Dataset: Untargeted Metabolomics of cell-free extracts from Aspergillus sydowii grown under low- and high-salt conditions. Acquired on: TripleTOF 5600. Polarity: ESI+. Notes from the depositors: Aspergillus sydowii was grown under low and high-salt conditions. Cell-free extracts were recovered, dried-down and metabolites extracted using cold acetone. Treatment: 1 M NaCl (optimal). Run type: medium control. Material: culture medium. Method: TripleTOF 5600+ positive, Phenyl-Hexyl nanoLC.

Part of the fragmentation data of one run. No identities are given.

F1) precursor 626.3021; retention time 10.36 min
{"mz_values": [70.0680,127.0868,171.0785,189.0879,226.1203,260.1266,268.1317,286.1245,286.1455,286.1607,341.1507,343.1730,354.1798,357.1754,373.1563,373.1741,422.1910,423.1975,424.2222,436.1822,441.2010,469.2134,470.2275,479.2087,524.2660,525.1860,527.2518,527.2827,562.2518,562.2715,562.2953,568.2693,582.2967,608.2410,608.2751,617.2670],
 "intensity_values": [6,12,16,24,15,45,8,6,6,6,7,8,7,10,6,12,7,9,15,7,8,11,100,11,7,15,18,9,16,8,7,14,8,11,19,9]}

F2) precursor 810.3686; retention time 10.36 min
{"mz_values": [171.0738,187.1106,268.1295,357.1833,381.1823,397.1656,438.1953,438.2152,454.2295,511.2536,568.2621,606.2399,606.2796,624.3014,630.3719,682.3221,792.3541,801.8771,810.3715],
 "intensity_values": [2,2,3,5,1,1,3,3,52,4,1,1,1,100,1,1,3,1,27]}

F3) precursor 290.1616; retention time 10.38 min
{"mz_values": [55.0576,70.0669,72.0816,86.0961,89.0598,118.0898,120.0789,129.1018,132.1040,136.0796,143.1240,156.9764,157.0965,186.0193,186.9769,197.9415,199.1827,232.0029,232.0242,239.1160,244.0907,244.1248,249.1206,253.1300,253.1372,254.1015,272.0988,272.1286,272.1604,272.1867,273.0852,275.1326,276.1559,276.1691,276.1839,290.1611],
 "intensity_values": [5,6,9,28,11,5,19,88,8,11,8,26,4,6,6,16,23,10,16,17,14,11,100,14,11,7,4,17,7,6,26,4,24,23,23,28]}

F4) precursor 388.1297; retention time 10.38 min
{"mz_values": [70.0648,70.0760,73.0471,74.0581,129.1017,155.0815,188.0898,188.1316,192.0715,210.0385,217.1271,218.1303,227.1483,230.1542,244.1193,253.0063,266.9948,267.0181,272.1756,282.0665,287.2019,296.0098,296.1093,301.1611,316.1816,327.2328,352.1751,355.0701,355.0989,366.7014,370.1929,371.1094,379.1398],
 "intensity_values": [3,2,5,4,10,3,2,5,2,4,1,10,4,8,3,4,21,8,1,6,1,1,12,4,6,3,2,100,19,2,5,18,7]}

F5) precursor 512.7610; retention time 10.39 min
{"mz_values": [70.0670,116.0720,155.0824,173.0907,243.1130,244.1340,297.2006,300.1292,325.1899,341.1837,343.1995,364.0894,394.1685,396.1968,397.1715,438.2047,443.2245,448.7496,467.2184,468.2238,470.2730,485.3690,503.7456,504.2419,512.7640],
 "intensity_values": [19,23,10,100,9,11,11,12,25,11,19,11,11,10,9,17,15,31,15,10,12,16,22,12,36]}

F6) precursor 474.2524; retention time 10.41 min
{"mz_values": [86.0981,129.1071,169.0984,173.0922,189.0974,203.1035,226.1151,227.1197,229.1189,242.1489,244.0952,247.1133,254.1353,260.1502,261.1520,283.1410,286.1402,286.1545,299.2020,304.1568,343.1510,343.1736,351.1553,361.1637,375.1587,375.1964,381.2011,430.7263,448.1199,456.2424,456.2615,472.2378,474.2551],
 "intensity_values": [17,16,16,20,9,31,15,17,19,20,10,10,8,9,14,10,13,10,9,19,14,22,21,9,17,17,16,8,11,45,8,8,100]}

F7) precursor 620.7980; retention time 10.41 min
{"mz_values": [155.0860,171.0732,171.1170,217.1199,242.1412,274.1355,276.1217,297.1750,390.1600,410.1692,414.2105,450.7075,451.2158,454.2153,471.2149,485.3643,485.3954,508.2369,511.2428,524.2662,526.7250,528.2568,535.7443,536.2278,536.2498,536.2732,537.2282,539.7901,612.3364,620.7971],
 "intensity_values": [11,17,7,9,7,8,7,6,10,6,24,60,28,13,8,8,6,9,11,6,6,8,100,11,18,7,6,13,7,13]}

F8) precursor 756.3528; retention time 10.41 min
{"mz_values": [187.1106,226.1416,244.1283,256.1263,283.1220,284.1164,327.1633,366.1991,380.1748,384.2018,392.2089,394.1714,412.2114,412.2349,423.2110,442.1977,442.2274,451.2033,469.2307,469.2568,485.2662,495.2055,495.2268,513.2320,525.2330,534.2223,534.2409,552.2147,552.2427,570.2766,570.3022,720.3491,738.3172,738.3539,738.3903,756.3572],
 "intensity_values": [19,3,4,3,12,7,5,4,4,16,6,4,14,20,8,4,4,14,16,9,3,8,17,31,7,5,6,3,55,62,22,6,18,12,6,100]}

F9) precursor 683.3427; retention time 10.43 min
{"mz_values": [70.0676,127.0881,155.0809,171.0775,189.0889,203.0993,211.1059,242.1077,260.1242,286.1441,286.1622,299.1578,313.1859,343.1645,349.1341,367.2052,424.2247,430.1879,430.2081,454.2090,468.1976,495.2560,502.2629,509.2528,523.1725,527.2488,539.2802,560.2538,584.2759,590.2737,590.2932,611.3065,647.2701,665.3362,674.3260,683.3420],
 "intensity_values": [3,2,4,3,6,3,3,2,3,8,3,2,3,8,2,2,4,11,5,2,3,4,2,4,3,100,2,3,18,2,4,3,2,7,4,73]}

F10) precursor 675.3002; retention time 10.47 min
{"mz_values": [70.0664,226.1143,226.1536,268.1293,299.1309,301.1842,319.1388,325.1542,340.1649,378.1751,396.2113,414.2357,432.2268,471.2603,518.2625,524.2387,527.2825,584.3065,585.3099,600.2981,603.7936,611.3141,632.2579,632.2914,638.2866,639.3229,657.2021,657.3130,657.3526,658.2542,666.3262],
 "intensity_values": [8,13,9,8,8,14,9,8,8,8,8,34,10,100,9,9,16,9,15,9,15,13,13,16,8,16,10,13,9,24,10]}

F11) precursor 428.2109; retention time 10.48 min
{"mz_values": [70.0658,86.0599,101.0711,127.0900,143.0835,155.0823,169.1381,171.0763,172.0803,173.0856,188.1106,243.1263,254.1481,255.1383,256.1633,272.1619,284.1606,285.1597,286.1677,312.1616,325.2292,329.1853,343.1603,353.2201,363.2021,363.2180,363.7031,364.2060,364.7108,383.1976,384.2425,385.2349,425.2065,426.2302],
 "intensity_values": [5,6,4,3,7,6,4,21,12,4,3,4,9,4,6,30,15,10,5,4,18,14,5,13,7,3,31,100,5,4,3,3,4,4]}

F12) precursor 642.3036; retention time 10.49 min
{"mz_values": [244.1278,260.1209,268.1449,286.1374,302.1383,318.1355,351.1695,399.1683,412.2097,416.2126,423.6878,428.1872,438.1863,470.2129,471.7136,472.2216,509.2292,527.2627,555.4968,556.7786,557.2313,557.2637,557.7780,598.2504,615.7802,622.2876,624.2882,624.3093,632.2805,640.2700,642.3091],
 "intensity_values": [18,21,13,51,16,15,17,16,14,31,23,47,17,43,28,44,15,16,16,16,16,69,15,13,20,17,55,41,31,38,100]}

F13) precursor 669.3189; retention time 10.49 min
{"mz_values": [155.0806,189.0874,191.0694,226.1179,244.1256,254.1496,254.1632,283.1461,288.1224,297.1919,325.1765,345.1453,354.2071,364.1931,382.2016,382.2286,398.2054,414.2046,415.1656,416.1677,438.1956,479.2242,479.2546,513.2336,513.3046,534.2201,566.2758,570.2432,570.2655,594.2877,594.3239,605.8267,623.3509,651.2860,651.3219,669.3249],
 "intensity_values": [2,1,2,4,2,2,2,3,23,4,5,19,7,2,6,6,4,2,2,3,4,1,2,41,2,2,2,5,4,2,2,4,4,3,3,100]}

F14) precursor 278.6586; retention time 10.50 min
{"mz_values": [70.0676,72.0807,84.0412,127.0820,129.1018,130.0497,149.0224,155.0851,157.0952,166.0906,185.0931,201.0503,205.0821,205.0927,214.1210,227.1026,233.1638,244.1306,256.1635],
 "intensity_values": [2,7,2,2,17,2,100,3,7,2,3,6,9,9,4,1,1,23,5]}

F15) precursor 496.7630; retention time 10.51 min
{"mz_values": [70.0679,86.0600,127.0835,155.0867,171.0776,183.1500,201.1242,244.1339,260.1275,268.1308,279.0945,317.0937,327.1639,329.1923,338.1617,353.2246,368.1631,369.1572,381.2090,382.2338,383.1860,392.1780,396.1920,410.2284,411.7201,432.7210,438.2295,469.2168,478.6811,479.2029,487.7659,496.7625],
 "intensity_values": [8,6,8,7,11,4,8,15,5,10,16,4,8,7,4,27,5,5,8,5,5,5,6,13,13,5,6,8,7,11,5,100]}

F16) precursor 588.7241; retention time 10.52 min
{"mz_values": [129.1050,143.1136,189.0901,214.1267,217.1240,268.1383,283.1583,292.1581,299.2100,327.1983,342.2081,343.1736,357.1801,376.1676,414.2130,423.1472,445.1727,462.1985,469.2184,478.2217,481.2025,490.2312,497.2092,503.7259,511.2497,521.2145,536.1494,544.2307,571.2064,571.2302,571.2887,579.7160,580.1484,580.2247,580.2693,588.7204],
 "intensity_values": [34,29,40,37,32,48,28,33,39,40,31,67,35,34,34,46,66,31,57,42,42,42,57,34,88,27,28,45,29,36,32,75,52,100,29,66]}

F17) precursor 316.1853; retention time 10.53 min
{"mz_values": [86.0972,87.0443,110.0765,116.0699,116.9612,120.0818,131.0656,136.0830,144.0609,166.0943,171.1564,173.1276,175.0986,185.0951,189.0874,194.1026,199.1408,199.1562,199.1819,201.1238,219.1354,227.1436,227.1844,228.1304,228.1470,228.1542,233.1563,256.1094,263.1488,270.0095,270.0825,274.1016,280.1423,298.1620,316.1884],
 "intensity_values": [25,14,7,80,5,19,14,5,12,6,7,100,52,7,11,6,9,9,14,54,6,21,10,12,15,8,5,7,44,7,5,5,6,6,24]}

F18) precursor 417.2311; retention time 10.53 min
{"mz_values": [70.0683,86.0983,148.0582,173.1164,189.0882,199.1816,203.0981,217.1169,226.1278,229.1147,229.1546,230.1575,243.1489,244.1349,247.1388,261.1434,263.1108,268.1290,270.1880,272.1512,284.1651,302.0966,303.2004,304.1408,318.1825,324.1469,328.1804,355.0772,363.2567,369.2212,394.2357,399.2059,399.2227,399.2409,400.1291,417.2349],
 "intensity_values": [2,5,4,3,4,3,2,2,2,2,100,2,2,2,3,7,2,4,2,2,2,2,2,2,4,2,2,4,2,3,2,7,4,2,2,22]}

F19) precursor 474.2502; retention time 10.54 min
{"mz_values": [86.0977,129.1032,157.0594,159.0883,173.0886,187.0755,193.1083,228.1329,228.1467,229.1126,229.1264,244.0902,247.1243,301.1281,304.1347,304.1533,325.1587,329.1714,329.1916,329.2251,343.1457,351.1724,357.1758,360.1918,361.1666,369.1894,370.2342,382.2201,438.1557,447.2362,454.1881,456.2115,456.2360,456.2664,471.2547,474.2550],
 "intensity_values": [8,9,7,12,8,31,7,15,10,14,8,18,10,7,7,9,7,12,11,9,20,9,53,8,17,9,8,6,7,7,12,10,10,22,7,100]}

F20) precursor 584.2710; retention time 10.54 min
{"mz_values": [70.0682,127.0884,143.0801,143.1185,155.0821,171.0773,171.1109,188.0986,189.0856,226.1187,242.1091,242.1254,244.0985,271.1809,283.1321,286.1408,301.1250,343.1594,368.2320,384.2086,396.2170,396.2333,412.8579,414.1647,414.2349,498.7007,511.2137,547.2123,566.2057,566.2476,566.2847,575.7530],
 "intensity_values": [1,1,2,2,4,6,1,2,6,3,1,2,2,2,1,40,2,9,5,1,5,2,2,100,1,1,4,4,1,2,1,2]}

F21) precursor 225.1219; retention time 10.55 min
{"mz_values": [86.0623,86.1005,123.0041,125.0679,131.0853,139.0908,140.0714,141.0712,151.0355,151.1251,154.9982,155.0632,155.0949,161.0699,161.1061,165.1606,167.0840,169.0875,169.1401,179.0374,179.0683,179.1170,182.0310,183.0754,183.0935,183.1100,183.9686,183.9931,184.0488,197.0787,197.1297,202.0598,207.0371,207.1112,209.0311,225.1206],
 "intensity_values": [1,2,15,1,1,2,3,5,16,3,5,1,2,1,9,1,1,2,1,1,17,3,2,5,6,4,3,2,8,11,30,1,3,2,20,100]}

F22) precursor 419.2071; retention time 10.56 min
{"mz_values": [70.0655,71.0866,127.0870,149.0224,155.0792,187.1101,197.1055,214.1256,227.1003,244.1281,266.1340,268.1337,270.1348,285.1570,294.1415,301.1527,326.1840,329.1909,353.2233,381.1952,384.1933,402.2063,410.1636,410.2422,419.2072],
 "intensity_values": [24,8,21,15,33,100,28,23,10,52,7,14,7,8,8,10,14,9,23,9,17,7,7,13,13]}

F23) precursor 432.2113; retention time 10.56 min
{"mz_values": [70.0653,86.0599,86.0979,227.1382,228.1458,230.1512,268.1385,299.2033,371.1702,414.1707,414.2540,423.7350,432.2158],
 "intensity_values": [30,5,28,34,16,17,9,9,32,100,56,22,35]}

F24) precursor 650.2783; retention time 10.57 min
{"mz_values": [86.0597,145.0584,155.0826,171.0831,177.1037,188.1069,189.0887,201.0907,205.1045,230.1144,240.1099,244.1283,258.1093,276.1220,297.1240,315.1265,318.1399,321.1554,371.1674,416.2012,417.1824,428.1646,428.1849,428.2126,434.2000,436.2179,444.1735,444.1851,446.1905,446.8084,447.5483,462.1940,472.2058,522.2186,596.2927,614.2889],
 "intensity_values": [3,1,3,7,1,3,34,2,2,1,3,2,43,10,3,4,7,3,2,2,3,2,5,2,30,5,3,7,100,2,2,35,2,2,3,3]}

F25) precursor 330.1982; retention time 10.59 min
{"mz_values": [70.0669,86.0975,116.0704,120.0806,123.1178,129.0977,130.0846,156.0974,166.0866,169.1337,183.9127,187.1444,188.0128,197.1311,199.1016,199.1141,205.0884,210.9343,211.0952,215.1411,217.1295,224.0853,225.1367,230.1234,231.1278,238.9711,239.9830,244.1593,276.1617,284.0063,284.1118,289.0636,312.1154,312.1510,312.1956,330.1959],
 "intensity_values": [5,4,22,2,7,3,18,2,3,2,2,52,4,4,2,2,3,2,3,21,5,2,2,2,12,2,4,3,3,2,2,2,2,5,3,100]}

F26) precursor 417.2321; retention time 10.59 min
{"mz_values": [70.0660,86.0979,129.1040,155.0773,171.0773,171.1161,189.0839,189.1201,201.1189,201.1321,229.1178,229.1565,230.1555,231.1632,242.1243,259.0918,261.1543,263.1110,268.1222,268.1397,286.1290,286.1594,294.1766,322.1816,328.1935,342.2136,353.1589,353.6597,355.0733,366.6666,374.1821,399.1987],
 "intensity_values": [6,8,9,3,4,5,5,5,4,3,10,100,7,4,3,3,5,3,4,6,4,3,3,3,3,4,10,3,7,3,4,3]}

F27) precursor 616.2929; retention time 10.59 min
{"mz_values": [86.0998,129.1019,171.0782,188.1013,203.1423,256.1650,260.1216,260.1343,284.1578,286.1057,312.1598,327.2072,338.1179,343.1172,355.1909,357.1422,373.2126,386.1707,389.1695,396.1434,396.1556,399.1776,414.1422,414.1811,444.2647,446.2108,481.2150,499.2412,499.2639,509.2253,527.2516,527.2856,537.6194,598.2584,598.2918,616.2990],
 "intensity_values": [3,2,18,5,4,9,7,6,28,4,5,2,2,2,2,5,100,4,2,3,7,2,5,8,3,3,3,8,11,3,40,6,2,4,2,25]}

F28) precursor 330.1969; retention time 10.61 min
{"mz_values": [86.0985,98.0630,116.0713,120.0843,123.1189,129.0968,130.0883,165.9021,166.0921,169.1344,183.9138,187.1468,188.0175,197.1258,199.1371,215.1419,217.1221,225.1214,226.1569,227.9860,231.1194,233.1489,239.9657,243.0428,257.0667,272.2654,283.9798,284.0083,284.0677,284.1260,285.0280,298.1658,312.1564,312.1792,312.2007,330.1935],
 "intensity_values": [2,1,16,3,4,4,17,4,2,2,2,33,5,3,2,19,2,2,3,3,3,2,2,4,2,3,3,5,3,2,2,3,6,3,2,100]}

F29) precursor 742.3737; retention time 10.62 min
{"mz_values": [171.0753,224.1055,234.1133,242.1182,313.1566,331.1632,337.1464,355.1688,384.2352,388.1847,394.2126,412.1745,412.2234,430.2033,483.2253,483.2544,501.2333,572.2777,596.3100,629.3058,653.3268,742.3774],
 "intensity_values": [2,1,1,2,1,11,1,2,2,4,2,2,2,1,4,1,100,12,3,1,5,45]}

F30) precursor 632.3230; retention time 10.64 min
{"mz_values": [70.0669,143.0832,155.0838,171.0790,396.1823,450.9134,467.2150,481.2953,493.2393,539.9449,539.9689,540.2899,542.8076,566.2445,570.8064,624.2894,627.3334,627.3537,627.8283,628.3427,632.3239],
 "intensity_values": [93,39,47,58,43,60,56,70,50,47,42,62,58,51,72,62,55,81,64,67,100]}

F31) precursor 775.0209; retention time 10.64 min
{"mz_values": [70.0663,155.0791,186.1232,187.1139,244.1337,258.1171,284.1577,300.1200,380.1807,396.1903,412.2319,415.1614,431.2196,487.2146,540.2244,569.7762,582.2996,637.3441,642.2689,653.8066,668.2817,679.3479,679.3754,686.3021,686.3206,730.8184,736.3574,739.8378,757.3699,759.3521,759.3911,760.3448,765.3860,766.3718],
 "intensity_values": [17,24,20,65,43,16,19,19,43,18,37,27,48,20,18,27,27,18,17,26,23,65,29,23,26,18,100,33,25,30,21,31,28,63]}

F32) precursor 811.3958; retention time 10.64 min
{"mz_values": [155.0788,217.1186,226.1199,242.1121,256.1328,274.1343,274.1574,352.1899,378.1758,392.1973,423.1889,424.2250,442.2290,449.2094,449.2272,467.2461,480.1884,499.2472,510.2556,520.2453,520.2827,524.2431,538.2709,568.2820,577.2737,595.2939,595.3326,665.3143,683.3381,692.3055,692.3195,740.3420,740.3827,778.3700,793.3956,811.4011],
 "intensity_values": [1,2,4,2,2,3,2,4,1,1,3,1,19,3,2,1,2,14,2,6,2,3,8,2,15,14,2,1,16,1,2,3,3,1,4,100]}

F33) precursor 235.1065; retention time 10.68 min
{"mz_values": [60.0487,95.0915,120.0818,123.0480,139.1123,143.0020,144.0776,149.1335,153.1252,159.9784,160.9608,161.1293,161.9510,161.9923,162.0902,175.1499,177.1604,179.1065,187.0917,188.9863,189.0053,189.0251,189.0478,189.1012,189.9824,189.9991,190.1017,190.9984,191.1786,207.1158,217.0283,217.0878,217.1068,217.1985,235.1083],
 "intensity_values": [1,1,8,2,1,4,1,1,1,2,1,1,1,1,7,3,2,3,1,2,1,1,1,3,3,2,1,1,1,28,1,2,1,15,100]}

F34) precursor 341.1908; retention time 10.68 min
{"mz_values": [70.0647,86.0967,129.1057,136.0730,143.1169,156.0830,159.0860,193.0513,198.0933,199.1810,211.1376,225.0887,238.9949,249.0075,249.0643,251.1515,253.1305,253.1454,254.1465,259.0086,267.0732,294.1667,295.1168,300.0341,313.1703,323.1215,323.1506,323.1785,332.6799,341.1857],
 "intensity_values": [16,54,29,17,17,28,23,24,16,24,19,17,18,13,83,14,50,14,23,14,23,34,66,15,15,20,31,31,26,100]}

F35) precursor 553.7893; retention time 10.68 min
{"mz_values": [70.0672,127.0875,129.1035,155.0830,157.0968,187.0674,211.1076,255.1488,266.1140,268.1281,272.1745,285.1535,286.1439,312.1698,325.1487,329.1907,333.1577,334.1848,342.1778,343.1558,379.1660,382.7093,383.2123,396.1994,400.2384,411.2174,411.7176,436.1895,440.2252,466.7396,475.7458,480.2639,497.2844,498.2795,544.7815,553.7921],
 "intensity_values": [4,4,34,7,32,3,3,3,4,5,5,3,9,5,3,16,7,11,3,4,7,100,24,4,8,7,4,10,3,6,11,4,42,4,9,10]}

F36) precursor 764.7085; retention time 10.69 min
{"mz_values": [86.0618,143.0814,171.0771,260.1261,261.1281,300.1179,371.1568,563.2711,621.2969,637.3506,692.8398,728.3253,755.8634],
 "intensity_values": [4,5,9,100,14,6,5,4,4,5,17,5,4]}

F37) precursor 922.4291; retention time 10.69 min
{"mz_values": [244.1297,268.1269,325.1571,337.1804,355.1580,394.1740,414.2010,436.2251,491.2272,493.2482,509.2225,509.2456,511.2486,535.2609,568.2737,568.3283,606.3048,622.2928,622.3196,661.3147,679.3108,679.3364,681.3248,681.3719,703.3253,703.3600,778.3758,779.3876,819.4023,835.3793,835.4323,847.3399,847.4006,904.4045,904.4609,922.4297],
 "intensity_values": [1,2,2,1,2,3,6,2,5,1,2,3,40,4,8,1,1,2,1,2,5,2,14,4,1,1,100,4,1,2,2,1,7,2,1,75]}

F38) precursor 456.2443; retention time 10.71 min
{"mz_values": [70.0652,116.0710,145.0998,155.0800,159.1129,173.0917,189.0841,268.1289,270.1452,286.1425,324.1128,341.1767,343.1198,343.1720,456.2397],
 "intensity_values": [2,2,1,3,5,11,3,2,100,12,1,1,1,2,2]}

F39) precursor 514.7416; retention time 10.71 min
{"mz_values": [70.0663,129.0675,141.0963,143.1210,145.0935,186.1261,189.0868,197.1178,213.0892,230.1171,240.1284,244.1385,283.1380,301.1586,329.2037,343.1613,382.1816,386.1776,404.1653,404.1951,408.1573,412.1962,413.1836,425.2261,428.2368,430.2025,440.1946,440.2176,479.2048,482.2130,497.2195,505.7211],
 "intensity_values": [11,4,7,11,6,36,12,9,6,100,6,7,5,5,7,9,7,6,9,4,6,4,6,6,6,4,5,6,5,6,10,5]}

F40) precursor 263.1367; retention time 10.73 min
{"mz_values": [120.0817,121.0288,131.0502,132.0799,139.0397,148.0757,177.1019,197.1305,198.1275,199.1374,205.0990,245.1043,246.0918],
 "intensity_values": [7,2,2,4,7,2,10,11,1,3,100,2,2]}
